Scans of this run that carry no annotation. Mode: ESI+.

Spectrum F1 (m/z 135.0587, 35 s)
               m/e  RelativeIntensity
           81.0351                 13
           88.0444                 15
           91.0545                 24
           96.0287                 34
           97.0848                 11
           99.0601                 11
          105.0403                100
          112.0174                 14
          112.0482                 15
          114.0431                 24
          116.0452                  8
          116.0712                 53
          117.0417                 12
          119.0308                 15
          122.9541                  6
          128.0541                 14
          133.0141                 11

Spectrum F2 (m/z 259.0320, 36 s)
               m/e  RelativeIntensity
           84.0779                 18
           84.9585                 44
          129.1076                 20
          147.0783                 31
          158.9723                 17
          159.9679                 23
          162.9944                 30
          163.0033                 26
          169.0963                 55
          176.9833                 62
          177.0571                 18
          179.0241                 16
          194.9420                 18
          200.0032                 17
          201.0729                100
          202.0572                 51
          202.0808                 18
          218.9828                 33
          220.0736                 17
          225.0680                 17
          234.9487                 17
          235.9450                 18

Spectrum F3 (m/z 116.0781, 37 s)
               m/e  RelativeIntensity
           72.9333                 12
           79.0969                 25
           88.9315                 47
           97.0848                 43
           97.1301                 18
           98.0601                 45
           98.0723                 65
          100.0851                 24
          105.0402                100

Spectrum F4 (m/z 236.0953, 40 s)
               m/e  RelativeIntensity
          133.0155                  6
          133.0232                  3
          149.0112                100
          149.0322                  3
          149.0387                  3
          150.0128                  5
          151.0093                 10
          162.0438                 63
          162.0677                  6
          176.0604                 64
          176.0765                  9
          177.0624                  7
          192.0916                  6

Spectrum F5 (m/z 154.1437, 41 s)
               m/e  RelativeIntensity
           82.0521                  4
           83.0599                 13
           93.0416                  7
           95.0605                100
           96.0629                 10
          108.0693                  4
          110.0711                 37
          122.0717                 27
          123.0731                  4
          136.0869                  9
          136.0966                  4
          137.0949                 36
          138.0967                  9
          152.1162                  9

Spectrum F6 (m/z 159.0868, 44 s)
               m/e  RelativeIntensity
           83.0606                 92
           84.0444                 48
           84.0640                  9
           85.0486                  6
           95.0502                  4
           95.0590                 16
           96.0443                 17
           97.0709                  5
           98.9830                 14
           99.0556                  3
          102.0918                  8
          103.0380                 21
          113.0703                100
          114.0752                 19
          117.0667                  8
          135.0539                  3

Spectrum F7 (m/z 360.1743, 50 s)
               m/e  RelativeIntensity
           85.0281                 67
           86.0296                  5
           87.0424                  3
           91.0371                  4
           97.0274                  9
           97.0341                  6
           99.0446                  6
          109.0239                 10
          127.0391                 32
          129.0547                 12
          145.0493                100
          146.0547                 12
          147.0668                  9
          163.0606                 74
          165.0763                 17
          180.0849                  6
          181.0697                  6
          183.0861                 36
          183.1095                  3
          289.0937                  4
          325.1159                  6
          325.1277                  5

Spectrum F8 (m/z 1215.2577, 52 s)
               m/e  RelativeIntensity
          138.0558                  7
          168.0662                  6
          186.0751                  9
          204.0872                100
          205.0909                  8
          405.0075                 20
          405.0781                  3
          484.9818                  4
          608.0883                 12
          809.0071                 11
          811.1740                  3
         1012.0954                 14
         1013.0889                  6

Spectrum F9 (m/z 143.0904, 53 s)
               m/e  RelativeIntensity
           83.0586                  3
           97.0758                100
           98.0810                  8
          101.0711                  6

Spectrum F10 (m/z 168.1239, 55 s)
               m/e  RelativeIntensity
          107.0115                 12
          109.0385                  6
          112.8615                  4
          118.0508                  5
          121.0772                 11
          123.0832                 12
          127.1014                  6
          132.9805                 11
          137.0986                  8
          140.0395                 12
          141.9790                 10
          148.9595                 12
          153.0907                100
          154.1019                 10
          156.8620                  4
          166.0401                 12

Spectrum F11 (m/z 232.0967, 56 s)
               m/e  RelativeIntensity
           96.0856                  4
          110.0587                  4
          126.0543                  4
          128.0697                  4
          140.0666                  3
          142.0871                  5
          168.0674                  4
          172.0604                 36
          172.0966                  5
          186.0762                100
          187.0806                 17

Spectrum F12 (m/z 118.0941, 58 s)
               m/e  RelativeIntensity
          103.0674                100
          115.8425                 40

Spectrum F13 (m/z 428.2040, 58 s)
               m/e  RelativeIntensity
           98.0602                  9
          127.0643                  5
          136.0612                 24
          145.0542                  5
          177.0325                  6
          186.0716                  5
          204.0893                  5
          205.0845                  6
          212.0881                  5
          230.1035                 11
          239.0552                  5
          247.0966                  7
          248.1121                 74
          249.1154                 10
          266.1215                 21
          294.0052                  6
          348.0633                 11
          392.1544                 16
          393.1702                  7
          410.1651                100
          410.2273                  9
          411.1625                 13

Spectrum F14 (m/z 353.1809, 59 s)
               m/e  RelativeIntensity
          112.0759                 17
          121.1041                  9
          149.0123                 17
          160.0357                  9
          173.0914                 18
          174.0777                 86
          191.1026                 32
          201.0518                 10
          203.1009                 10
          208.0611                 27
          236.1533                 20
          237.1256                 12
          238.0718                 29
          251.0978                 23
          255.1273                 10
          256.0810                 32
          269.1119                 65
          270.1122                 10
          299.1234                 13
          317.1130                 10
          317.1347                100
          335.1418                 25

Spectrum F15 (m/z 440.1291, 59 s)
               m/e  RelativeIntensity
          130.0493                 34
          131.0452                 50
          166.0116                 21
          177.0331                100
          187.0167                 21
          189.0344                 37
          196.0466                 18
          203.0384                 16
          208.1040                 18
          209.0009                 50
          228.0812                 17
          241.0900                 22
          288.9886                 23
          306.0751                 33
          306.0850                 30
          306.9821                 20
          306.9957                 83
          307.0808                 19
          323.0860                 33
          324.0988                 27
          324.9615                 17
          325.0383                 29

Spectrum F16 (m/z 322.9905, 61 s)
               m/e  RelativeIntensity
           86.9512                 20
           90.9482                 25
          118.9416                 22
          134.9749                 42
          136.9512                 39
          151.9756                 47
          177.9543                 71
          177.9934                 50
          178.9603                 48
          187.9767                 26
          203.9745                 58
          205.9506                 57
          205.9928                 30
          206.9578                 35
          223.9612                 44
          224.9688                 39
          231.9532                 20
          231.9671                100
          232.9691                 23
          277.9647                 36
          277.9740                 32
          321.0790                 25

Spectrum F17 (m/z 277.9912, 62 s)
               m/e  RelativeIntensity
           84.0785                 14
          112.0819                 11
          116.0693                 11
          121.0294                  9
          127.0354                 11
          128.0327                 13
          128.0707                 30
          146.0433                 10
          148.9923                 14
          149.0255                 27
          152.1149                 11
          176.9851                 15
          180.1249                 17
          198.0756                 11
          201.0419                 19
          214.1066                 15
          216.0789                 43
          219.0601                 20
          232.1196                 16
          233.1048                 17
          242.1025                 25
          260.1131                100

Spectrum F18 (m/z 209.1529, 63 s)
               m/e  RelativeIntensity
           88.0488                 12
           99.0373                 15
          106.0304                 11
          108.0449                 14
          110.0720                 13
          116.0683                 16
          121.0688                 10
          122.0358                 11
          122.1156                100
          123.0509                 48
          124.0412                 31
          129.0557                 16
          147.0562                 13
          150.0227                 11
          151.0839                 12
          154.9659                 12
          165.0651                 12
          165.1300                 14
          169.9887                 11
          185.1748                 12
          190.1067                 12
          209.1521                 13

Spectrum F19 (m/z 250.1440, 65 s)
               m/e  RelativeIntensity
           84.0439                 99
           88.0359                 36
          102.0604                 71
          103.0618                 71
          104.1097                 35
          118.0841                 65
          120.0653                 37
          120.9559                 33
          121.0761                100
          141.0158                 36
          169.0612                 58
          184.0962                 58
          187.0879                 40
          190.9646                 33
          201.0992                 65
          204.1193                 76
          204.1305                 42
          204.1611                 33
          216.0872                 35
          219.9637                 33
          232.1248                 45
          248.1050                 36

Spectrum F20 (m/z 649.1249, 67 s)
               m/e  RelativeIntensity
           97.0288                 61
          118.0834                  9
          148.0399                  5
          193.0498                  4
          195.0008                  5
          212.0958                  5
          227.0651                 10
          280.9954                  5
          307.1136                  5
          315.1492                  5
          325.0411                100
          325.0669                 25
          326.0545                 11
          327.0428                 10
          354.0903                  5
          371.9656                  4
          391.1162                  5
          495.9425                  5
          498.9060                  5
          508.0876                  4
          525.9926                  5
          545.1400                  4

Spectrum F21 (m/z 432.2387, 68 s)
               m/e  RelativeIntensity
           84.0573                 14
           86.0564                 13
          118.0857                100
          126.0199                 12
          137.0682                 14
          140.0449                 13
          143.0829                 11
          158.0164                 17
          168.0880                 13
          172.9534                 16
          183.0848                 35
          184.0641                 14
          249.1091                 11
          266.0793                 14
          314.9536                 12
          315.1411                 13
          328.1234                 11
          334.9748                 14
          388.1700                 12
          412.1355                 12
          413.2708                 23
          417.8611                 11

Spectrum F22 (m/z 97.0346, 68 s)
               m/e  RelativeIntensity
           72.6721                 38
           75.5355                 38
           77.0397                100

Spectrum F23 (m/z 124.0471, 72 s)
               m/e  RelativeIntensity
           78.0349                 63
           79.0357                 15
           79.0506                 17
           80.0491                100
           81.0599                 18
           84.0839                 15
           95.0100                 16
           96.0447                 33
           98.9398                 16
          122.0206                 14

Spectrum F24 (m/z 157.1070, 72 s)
               m/e  RelativeIntensity
           85.0772                 87
           98.0829                 40
           98.9886                 44
           99.8770                 20
          110.0833                 33
          116.9656                 34
          117.0567                 33
          118.0675                 41
          118.9825                 37
          121.0435                 43
          128.0992                 56
          128.9705                 19
          130.9792                 37
          130.9950                 47
          136.9553                 30
          138.0952                 43
          139.0160                 30
          139.0863                100
          140.0920                 71
          148.9839                 34
          150.9917                 30
          151.0914                 36

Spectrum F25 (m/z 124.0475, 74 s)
               m/e  RelativeIntensity
           77.0397                 41
           79.0370                 41
           80.0487                100
           81.0365                 43
           84.0783                 76
           89.0383                 28
           95.0488                 20
           97.0697                 17
           97.9177                 11

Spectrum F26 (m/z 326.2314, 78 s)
               m/e  RelativeIntensity
           82.9870                  8
           95.0604                 19
           96.0288                  7
           98.9779                  6
          112.0511                 25
          116.0106                  6
          130.0663                  7
          144.0569                  8
          150.9654                  6
          178.0517                  7
          204.9976                  7
          223.1464                 80
          223.1766                  8
          236.0023                  9
          241.9063                  8
          247.9941                  7
          262.0692                  8
          267.1316                  6
          282.2163                100
          282.2465                  7
          283.2216                 25
          293.1462                  8

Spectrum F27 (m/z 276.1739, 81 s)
               m/e  RelativeIntensity
           84.0438                 31
          100.0756                 58
          112.0780                 43
          129.1030                100
          129.1173                 13
          130.0500                 19
          130.0620                 14
          130.0869                 34
          147.1130                 29
          148.9919                 14
          153.1017                 15
          153.9542                 12
          158.9743                 12
          174.9885                 15
          176.9866                 62
          194.9983                 16
          195.1113                 49
          213.1239                 13
          219.0531                 11
          258.1446                 21
          259.1271                 30
          259.1526                 16

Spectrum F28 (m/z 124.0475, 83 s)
               m/e  RelativeIntensity
           78.0341                 43
           78.0445                  6
           79.0452                  3
           80.0490                100
           80.0953                  3
           81.0654                  4
           84.0418                  4
           94.0292                  4
           96.0442                 65
          102.1015                  4
          106.0272                  7
          111.0620                  4
          122.0230                  7

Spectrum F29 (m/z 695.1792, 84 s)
               m/e  RelativeIntensity
          136.0618                 46
          348.0706                100
          349.0725                 17

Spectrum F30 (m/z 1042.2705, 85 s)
               m/e  RelativeIntensity
          136.0609                  7
          348.0699                100
          348.0953                 14
          348.1195                  6
          348.1259                  6
          349.0729                 15
          349.0938                  3
          350.0768                  4
          695.1334                 23
          696.1359                  8

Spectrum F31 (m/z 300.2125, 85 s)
               m/e  RelativeIntensity
           97.0290                 94
           98.0632                 74
          104.0395                 69
          130.0489                 97
          139.0521                 77
          143.1178                 80
          150.1408                 83
          152.0810                100
          166.0579                 66
          182.0633                 94
          190.0477                 71
          193.0817                 94
          194.0806                 86
          204.0693                 77
          205.0940                 74
          223.0646                 80
          231.1734                 74
          233.2215                 77
          243.9870                 69
          244.0444                 91
          244.9468                 83
          257.2517                 74

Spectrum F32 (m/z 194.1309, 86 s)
               m/e  RelativeIntensity
          104.9643                 22
          107.0492                 37
          108.0577                 18
          113.0601                 22
          114.0437                 19
          117.0434                 19
          120.0468                 21
          120.9610                 13
          129.0070                 16
          135.0344                 43
          135.0443                100
          135.1056                  6
          136.0470                 40
          143.0610                 22
          167.0239                 13
          179.1523                 20
          192.0875                  7

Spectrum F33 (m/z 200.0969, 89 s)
               m/e  RelativeIntensity
           84.9585                 39
           86.0620                 14
           89.9056                 12
          113.9642                 20
          114.9808                 12
          115.9809                 20
          118.9398                 21
          121.0738                 13
          124.9619                 14
          129.0540                 12
          131.9743                 23
          132.9982                 12
          141.0123                100
          141.0267                 14
          148.9751                 38
          148.9951                 13
          153.9747                 12
          154.0582                 15
          159.0901                 13
          176.9809                 12
          189.0845                 12
          198.1839                 13

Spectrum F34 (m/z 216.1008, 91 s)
               m/e  RelativeIntensity
           83.0634                 19
           84.9607                 11
           85.0279                 33
           86.0600                 15
           87.0417                 21
           90.9494                 10
          102.0504                 11
          124.0779                 34
          130.0489                 13
          130.0768                 12
          131.0528                 10
          138.9709                 10
          151.0875                 20
          152.0706                 33
          153.0017                 10
          158.9994                 10
          172.0989                 11
          176.0941                 11
          180.0735                 12
          198.0737                100
          198.0935                 43
          199.0790                 34

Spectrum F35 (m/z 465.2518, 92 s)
               m/e  RelativeIntensity
           84.0439                  5
          104.0706                  9
          130.0504                  3
          170.0820                 10
          187.1058                  3
          198.0743                  8
          216.0862                 20
          233.1133                100
          233.1365                  8
          233.1513                  5
          234.1172                 10

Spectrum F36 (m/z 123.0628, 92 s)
               m/e  RelativeIntensity
           78.0349                 11
           80.0494                100
           81.0517                  8
           96.0451                 29
          105.0440                  3
          106.0287                  9

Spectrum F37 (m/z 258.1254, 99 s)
               m/e  RelativeIntensity
           84.0442                100
           84.0535                 14
          129.0637                 21
          129.0757                  6
          130.0505                 50
          147.0769                 16
          159.0754                  6
          159.9681                  5
          167.0853                 10
          174.9862                  5
          176.9782                  7
          176.9884                 10
          176.9978                  5
          179.0028                  5
          195.0776                 17
          195.0907                  5
          213.0880                 16
          223.0746                 15
          223.0880                  6
          241.0795                 19
          241.1082                  5
          242.0960                  6

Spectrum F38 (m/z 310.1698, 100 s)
               m/e  RelativeIntensity
           84.0441                 20
           92.0471                  5
           93.0567                  6
          104.0483                 19
          107.0567                  4
          109.0754                 13
          121.0756                100
          122.0788                 14
          130.0509                 18
          159.0896                  5
          175.0874                 11
          187.0858                 10
          220.1069                  7
          232.1103                 48
          232.1368                  6
          233.1083                 15
          238.1179                 32
          238.1346                  7
          239.1226                  4
          250.1187                 62
          250.1447                  6
          251.1233                 11

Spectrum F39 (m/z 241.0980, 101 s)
               m/e  RelativeIntensity
           84.0442                100
           84.0521                 17
           87.9454                 11
           88.9662                 11
           93.0579                 12
          102.0551                 24
          107.0622                 12
          116.0683                 11
          129.0644                 13
          130.0495                 69
          146.9950                 13
          147.9691                 13
          156.9963                 11
          159.9679                 15
          164.0774                 12
          167.0299                 14
          167.0802                 28
          167.1090                 14
          174.0726                 12
          181.0609                 16
          196.0987                 25
          200.0005                 11

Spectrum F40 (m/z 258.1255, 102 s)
               m/e  RelativeIntensity
           84.0446                 84
           85.0477                  4
          102.0565                  4
          129.0668                 12
          130.0498                100
          131.0557                  3
          147.0744                  8
          167.0815                 10
          195.0777                  9
          223.0708                  5
          241.0808                 19
          242.0921                  3

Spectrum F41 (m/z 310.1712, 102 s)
               m/e  RelativeIntensity
           84.0432                  5
           91.0530                  9
           94.0643                  8
          104.0479                 16
          109.0774                 16
          119.0604                  6
          120.0670                  5
          121.0756                100
          121.0982                  7
          130.0491                 12
          159.0911                  6
          164.0841                  6
          175.0871                 11
          220.1092                  5
          221.0919                 12
          232.1067                 50
          233.0939                  6
          233.1129                  5
          234.0999                  6
          238.1174                 30
          250.1178                 72
          251.1171                  9

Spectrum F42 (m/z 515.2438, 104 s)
               m/e  RelativeIntensity
           94.0678                 17
          126.0550                 25
          127.0575                 23
          130.0502                 26
          141.0685                  7
          238.0694                  7
          241.0828                 16
          241.1047                  7
          250.1171                 29
          255.0948                 54
          255.1066                 15
          256.0990                 18
          258.1063                100
          258.1264                  8
          259.1285                  7
          268.0983                  7
          268.1302                 43
          302.0200                 15
          304.2445                  8
          369.9431                  7
          377.0523                  8
          404.0150                  7

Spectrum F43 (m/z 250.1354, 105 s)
               m/e  RelativeIntensity
           84.0444                 18
           89.0375                 10
           91.0537                 13
           95.0476                  3
          102.0555                  5
          104.0492                 13
          105.0548                  9
          106.0644                  4
          118.0649                  6
          121.0759                100
          121.0987                 12
          122.0813                  9
          130.0467                  8
          131.0582                  4
          159.0871                  5
          186.1044                 14
          187.0865                 19
          232.1091                 48
          233.0923                 19
          233.1110                  9
          233.1237                  5
          234.1030                  4

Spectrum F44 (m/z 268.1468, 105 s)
               m/e  RelativeIntensity
           84.0441                 23
           91.0537                  3
           93.0580                  7
           94.0652                 72
           95.0691                  6
          104.0497                 15
          106.0646                 12
          109.0766                  4
          121.0764                100
          122.0602                 38
          122.0793                 11
          123.0674                 23
          129.0664                  3
          130.0500                 25
          130.0616                  3
          139.0871                  8
          175.0866                  6
          187.0871                 13
          232.1079                 49
          233.0918                 15
          233.1118                 10
          250.1186                 15

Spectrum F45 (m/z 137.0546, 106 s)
               m/e  RelativeIntensity
           69.9869                  8
           91.0575                 31
           92.0227                 84
           92.0491                 37
           92.0609                 46
           94.0663                 46
          105.0381                 52
          110.0351                100
          110.0624                 42
          112.1423                 15
          119.0345                 80
          119.0677                 18
          121.0772                 30
          121.1547                 14
          128.0456                 24

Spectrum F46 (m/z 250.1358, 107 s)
               m/e  RelativeIntensity
           84.0441                 10
           89.0390                  5
           91.0553                 10
          104.0494                 14
          106.0618                  4
          121.0765                100
          130.0510                 14
          135.0516                  5
          135.0561                  4
          186.1001                  7
          187.0856                 33
          187.0986                  6
          232.1082                 43
          232.1328                  4
          233.0943                 16
          233.1142                 10

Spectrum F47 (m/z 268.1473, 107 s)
               m/e  RelativeIntensity
           84.0447                 27
           91.0542                  5
           93.0577                  5
           94.0652                 77
           95.0689                  7
          104.0494                 11
          106.0652                 10
          109.0767                  5
          121.0766                100
          122.0601                 33
          122.0788                 10
          123.0686                 26
          129.0663                  4
          130.0496                 18
          139.0876                  5
          175.0868                  7
          186.1023                  4
          187.0868                 12
          232.1090                 49
          233.0923                 14
          233.1104                  9
          250.1178                 11

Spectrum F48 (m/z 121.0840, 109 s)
               m/e  RelativeIntensity
           78.0467                 10
           80.0569                 10
           81.0338                  9
           91.0537                 34
           91.0765                 10
           92.0609                 12
           93.0565                 13
           94.0645                 43
           95.0264                  3
           95.9434                  3
           96.0439                 13
          104.0491                100
          105.0321                 23
          105.0459                  7
          105.0574                 37
          106.0667                 10
          106.0793                 12
          108.1245                  4

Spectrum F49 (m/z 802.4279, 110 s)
               m/e  RelativeIntensity
          121.0757                 18
          232.1063                 13
          250.1174                 95
          251.1217                 16
          268.1293                100
          268.1717                  5
          269.1323                 15
          269.1493                  6
          270.1369                  3
          535.2478                 32
          535.2900                  7
          536.2555                 17

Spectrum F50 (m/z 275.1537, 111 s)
               m/e  RelativeIntensity
           84.0435                 39
           97.0298                 60
          109.0290                 10
          118.0825                  9
          130.0497                 59
          142.0524                 11
          146.0613                 10
          151.9621                 10
          154.0462                 15
          158.9710                 14
          163.9872                 14
          174.0544                  8
          175.1158                 17
          176.9846                 94
          192.0666                 42
          195.0106                 11
          203.0000                 25
          203.0259                 15
          226.0704                 32
          238.0717                100
          239.0743                 15
          256.0756                 15

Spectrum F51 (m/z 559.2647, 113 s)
               m/e  RelativeIntensity
           94.0638                 12
          121.0773                 18
          122.0597                  4
          123.0673                  6
          129.0655                  4
          175.0837                  3
          232.1072                 16
          233.0888                  4
          250.1178                100
          251.1214                  8
          268.1303                 90
          269.1353                 15
          290.1145                  5
          541.1915                  5

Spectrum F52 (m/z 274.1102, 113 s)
               m/e  RelativeIntensity
           84.0448                 19
           97.0270                100
           98.0307                 12
          109.0258                 11
          114.0545                 11
          130.0495                 57
          130.0690                 10
          130.9799                 11
          140.0349                 12
          142.0512                 20
          148.9914                 10
          154.0502                 27
          164.0709                 16
          176.9846                 38
          192.0663                 33
          192.0790                 18
          210.0750                 22
          226.0701                 44
          226.0856                 13
          238.0719                 97
          256.0827                 30
          256.1028                 10

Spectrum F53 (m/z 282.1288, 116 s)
               m/e  RelativeIntensity
           84.0446                100
           90.0351                 14
           92.0496                 19
          108.0442                 61
          109.0743                 16
          120.0431                 20
          129.0610                 16
          130.0495                 73
          136.0406                 83
          137.0467                 71
          145.0788                 14
          147.0896                 14
          149.0231                 15
          153.0670                 81
          175.0888                100
          176.0875                 24
          176.0909                 18
          201.0725                 14
          203.0841                 12
          219.0778                 52
          220.0818                 16
          264.0971                 36

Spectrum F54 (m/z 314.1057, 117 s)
               m/e  RelativeIntensity
           87.0419                 77
          148.0716                 91
          156.0713                 91
          161.9002                 63
          167.0517                 60
          170.9121                 74
          188.9267                 80
          190.9541                 77
          198.1258                100
          201.0931                 77
          202.0951                 94
          204.0213                 60
          215.1432                 66
          224.0947                 69
          225.0582                 66
          227.9703                 69
          230.9198                 69
          231.9375                 60
          297.1016                 63
          298.0919                 80
          307.1056                 63
          312.1428                 80

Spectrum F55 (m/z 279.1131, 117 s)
               m/e  RelativeIntensity
          108.0417                 15
          130.0497                 17
          135.0558                 12
          148.9887                 16
          149.0245                 74
          150.0281                 14
          153.0672                 15
          153.9577                 20
          153.9733                 11
          154.9653                 13
          158.9731                 16
          176.9865                100
          177.0042                 18
          179.0022                 26
          194.9942                 12
          200.0039                 14
          203.0008                 22
          205.0171                 12
          219.0587                 21
          219.0712                 16
          223.0261                 11
          236.0355                 17

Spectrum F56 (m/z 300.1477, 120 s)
               m/e  RelativeIntensity
           85.0283                100
           87.0433                 11
           97.0278                 26
           99.0434                 10
           99.0541                 11
          101.0185                 21
          101.0416                 11
          104.0426                 12
          116.9756                 10
          127.0408                 35
          136.0414                 10
          145.0499                 55
          145.0767                 13
          147.0647                 33
          150.0434                 12
          165.0753                 54
          180.0806                 23
          200.1174                 10
          210.9871                 12
          244.0181                 10
          247.0792                 17
          251.1162                 15

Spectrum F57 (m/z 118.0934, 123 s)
               m/e  RelativeIntensity
           94.1034                 12
          101.0216                 49
          115.0497                 12
          118.0943                100

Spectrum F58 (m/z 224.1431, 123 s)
               m/e  RelativeIntensity
           88.1034                  9
           90.0480                  9
           91.0561                 23
           93.0715                 33
          102.0907                  8
          103.0721                  9
          104.0583                  9
          119.0472                 11
          119.0710                 10
          121.0627                 50
          121.0813                 13
          122.0697                  9
          140.0287                 17
          147.0544                  8
          153.1116                  9
          165.0548                100
          166.0583                 32
          166.0816                 10
          176.1144                  8
          176.9830                  9
          198.0676                  9
          208.1638                 10

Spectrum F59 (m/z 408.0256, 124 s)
               m/e  RelativeIntensity
          161.9567                 16
          162.9663                 25
          162.9795                 12
          179.9708                 34
          180.9791                 28
          190.9637                 27
          204.0082                 10
          205.9628                 10
          205.9752                 16
          207.9677                100
          208.9740                 27
          225.9777                 49
          226.0058                 18
          226.9874                 10
          289.0302                 11
          290.9798                 42
          307.9806                 80
          308.0057                 24
          308.9888                 25
          325.9924                 66
          326.9966                 28
          349.0104                 10

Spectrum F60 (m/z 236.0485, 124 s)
               m/e  RelativeIntensity
           92.0565                 16
          102.0597                 19
          114.9841                 17
          125.0018                100
          125.9616                 19
          128.0733                 19
          133.0512                 15
          135.9718                 19
          136.9535                 20
          151.0520                 18
          152.9989                 29
          153.9614                 22
          164.9767                 18
          176.9820                 62
          177.0767                 18
          179.0725                 19
          190.9732                 15
          193.0307                 18
          193.0924                 18
          207.9805                 20
          218.0698                 24
          219.0316                 17

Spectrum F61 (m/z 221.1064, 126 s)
               m/e  RelativeIntensity
           86.0962                 28
           99.0800                 20
          107.0464                 34
          122.0376                 22
          130.0654                 43
          130.0856                 22
          130.1537                 21
          131.0678                 48
          132.0430                 61
          132.0506                 43
          136.9518                 42
          138.9709                 20
          153.9568                100
          154.9631                 40
          158.0616                 58
          158.9743                 28
          175.0865                 52
          176.9850                 28
          178.1241                 40
          181.1145                 21
          185.0812                 25
          197.0069                 24

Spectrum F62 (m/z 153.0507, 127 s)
               m/e  RelativeIntensity
           81.0076                  3
           82.0373                  3
           93.0594                  3
          109.0738                  3
          110.0351                100
          110.0473                 17
          111.0383                 10
          125.0972                  3
          128.0471                 15
          128.0646                  4
          136.0144                 17

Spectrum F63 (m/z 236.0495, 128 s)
               m/e  RelativeIntensity
           78.9976                 18
           89.9638                 25
           97.0064                 17
          108.9603                 16
          117.0666                 21
          117.9611                 29
          125.0036                100
          135.9629                 21
          137.0736                 16
          139.0179                 20
          149.1147                 16
          151.0050                 20
          153.0188                 24
          163.1512                 19
          174.0767                 20
          175.0191                 17
          175.0333                 17
          176.9775                 68
          179.1093                 17
          190.9795                 23
          191.9688                 20
          194.9945                 20
